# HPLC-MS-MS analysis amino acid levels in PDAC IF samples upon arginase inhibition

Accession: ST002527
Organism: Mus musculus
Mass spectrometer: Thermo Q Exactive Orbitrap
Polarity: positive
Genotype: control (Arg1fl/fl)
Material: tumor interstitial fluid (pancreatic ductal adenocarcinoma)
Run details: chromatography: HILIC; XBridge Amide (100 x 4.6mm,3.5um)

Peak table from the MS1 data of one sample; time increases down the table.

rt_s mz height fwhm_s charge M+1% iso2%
7 74.099 3.3e4 11 - - -
9 75.100 1.8e5 11 - - -
43 84.057 7.1e4 12 - - -
54 83.064 6.7e4 8 - - -
58 83.058 6.9e4 25 - - -
69 84.057 7.8e4 34 - - -
117 181.037 2.6e4 93 - - -
119 121.974 5.0e4 12 - - -
122 96.056 5.2e4 112 - - -
137 452.607 2.5e4 162 - - -
137 367.093 2.4e4 56 - - -
142 110.071 4.8e4 163 - - -
171 83.052 2.6e4 8 - - -
174 116.071 7.0e5 33 - - -
176 126.077 4.3e4 60 - - -
176 134.071 4.1e4 159 - - -
178 181.020 2.6e4 124 - - -
179 135.066 2.5e4 159 - - -
182 83.058 7.0e4 22 - - -
184 111.066 4.3e4 177 - - -
188 146.019 1.8e5 195 - - -
191 81.047 3.3e4 35 - - -
193 116.071 7.1e5 21 - - -
193 491.291 2.5e4 11 - - -
196 234.185 1.6e5 16 1 16 -
198 492.324 7.8e4 11 1 32 -
198 81.047 3.2e4 27 - - -
201 476.319 2.6e4 9 - - -
201 362.986 2.5e4 9 - - -
202 483.646 4.4e4 11 3 101 -
204 405.524 3.0e4 7 - - -
205 429.372 2.3e5 9 - - -
205 431.382 1.1e5 6 1 20 -
205 385.273 3.4e4 12 - - -
205 367.335 2.7e4 12 - - -
205 433.153 2.6e4 11 - - -
205 446.399 2.5e4 7 - - -
205 389.588 2.5e4 6 - - -
207 421.284 1.2e5 11 1 38 -
207 463.331 1.2e5 10 1 36 -
207 419.315 8.7e4 19 - - -
207 360.327 5.2e4 4 - - -
207 337.273 5.2e4 13 - - -
207 361.273 4.7e4 12 - - -
207 125.082 3.4e4 160 - - -
207 473.318 3.1e4 10 - - -
208 462.146 4.2e5 14 1 36 20
208 480.157 2.9e5 9 1 39 26
208 383.226 2.1e5 11 1 25 -
208 369.351 2.1e5 13 1 28 -
208 172.115 1.8e5 21 - - -
208 371.101 1.5e5 11 1 22 -
208 463.130 1.5e5 9 - - -
208 488.394 7.1e4 11 - - -
208 496.376 6.5e4 10 - - -
208 445.120 6.0e4 12 - - -
208 223.064 5.9e4 9 - - -
208 377.229 5.8e4 9 - - -
208 464.313 5.4e4 9 - - -
208 490.344 5.1e4 7 - - -
208 445.635 5.0e4 7 3 59 -
208 391.284 4.4e4 13 - - -
208 488.324 4.3e4 9 - - -
208 495.404 3.7e4 7 - - -
208 371.315 2.9e4 10 - - -
208 379.237 2.6e4 6 - - -
210 457.284 1.0e5 7 - - -
210 416.267 9.1e4 13 - - -
210 480.402 8.4e4 9 - - -
210 336.311 5.3e4 11 - - -
210 297.082 4.9e4 10 - - -
210 112.062 4.3e4 56 - - -
210 127.073 4.3e4 18 - - -
210 488.433 3.3e4 9 - - -
212 244.191 1.9e5 13 - - -
212 457.303 1.2e5 15 - - -
212 226.180 1.1e5 10 - - -
212 83.058 6.3e4 27 - - -
212 389.095 5.9e4 7 - - -
212 131.081 5.0e4 10 - - -
212 209.153 4.3e4 7 - - -
212 440.409 3.6e4 9 - - -
214 338.341 5.5e5 8 1 19 -
214 427.235 2.7e5 15 - - -
214 467.313 2.1e5 8 1 47 -
214 457.245 1.3e5 11 - - -
214 460.293 1.2e5 10 - - -
214 460.232 1.2e5 10 - - -
214 451.339 1.1e5 10 - - -
214 435.156 1.1e5 10 - - -
214 354.336 1.1e5 14 - - -
214 345.116 7.9e4 7 - - -
214 424.282 7.6e4 14 - - -
214 421.175 6.9e4 6 - - -
214 472.399 5.6e4 6 - - -
215 398.272 5.6e5 8 - - -
215 393.259 5.5e5 12 - - -
215 422.311 5.1e5 8 - - -
215 401.326 4.0e5 7 - - -
215 393.264 3.9e5 7 - - -
